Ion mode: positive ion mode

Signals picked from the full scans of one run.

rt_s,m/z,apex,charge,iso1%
1082,442.768,6.2e1,-,-
1082,405.748,5.0e1,-,-
1082,287.839,4.6e1,-,-
1082,626.598,3.6e1,-,-
1083,306.873,7.4e1,-,-
1083,330.848,5.6e1,-,-
1083,401.748,5.0e1,-,-
1083,404.753,4.8e1,-,-
1083,545.649,4.2e1,-,-
1083,521.677,3.5e1,-,-
1083,661.580,3.4e1,-,-
1083,681.562,3.0e1,-,-
1083,333.829,2.8e1,-,-
1083,622.595,2.8e1,-,-
1084,548.662,3.7e1,-,-
1084,398.752,3.6e1,-,-
1084,410.783,3.6e1,-,-
1085,444.767,6.0e1,-,-
1085,546.644,5.2e1,-,-
1085,445.772,5.1e1,-,-
1085,624.594,3.2e1,-,-
1087,253.861,4.8e1,-,-
1087,400.744,3.7e1,-,-
1087,448.765,3.4e1,-,-
1087,542.644,3.2e1,-,-
1087,550.664,2.9e1,-,-
1088,259.858,7.8e1,-,-
1088,407.756,4.2e1,-,-
1089,296.879,3.1e1,-,-
1090,285.845,3.2e1,-,-
1090,540.653,2.9e1,-,-
1092,403.754,5.9e1,-,-
1093,403.744,4.0e1,-,-
1095,444.774,3.6e1,-,-
1095,401.753,3.1e1,-,-
1095,448.764,3.0e1,-,-
1099,256.855,3.2e1,-,-
1100,186.965,1.6e2,-,-
1104,300.867,4.0e1,-,-
1104,442.769,3.0e1,-,-
1107,139.992,6.7e1,-,-
1108,444.766,2.9e1,-,-
1111,114.964,6.5e1,-,-
1117,403.750,2.8e1,-,-
1117,405.748,2.8e1,-,-
1120,116.957,3.1e1,-,-
1128,144.965,3.4e1,-,-
1129,100.964,2.8e1,-,-
1130,114.958,7.2e1,-,-
1130,146.958,3.2e1,-,-
1133,186.972,1.2e2,-,-
1134,117.938,3.5e1,-,-
1137,125.966,3.1e1,-,-
1139,289.853,4.3e1,-,-
1145,297.082,3.0e1,-,-
1151,100.961,3.0e1,-,-
1152,186.974,1.2e2,-,-
1162,158.966,7.3e1,-,-
1162,116.958,4.7e1,-,-
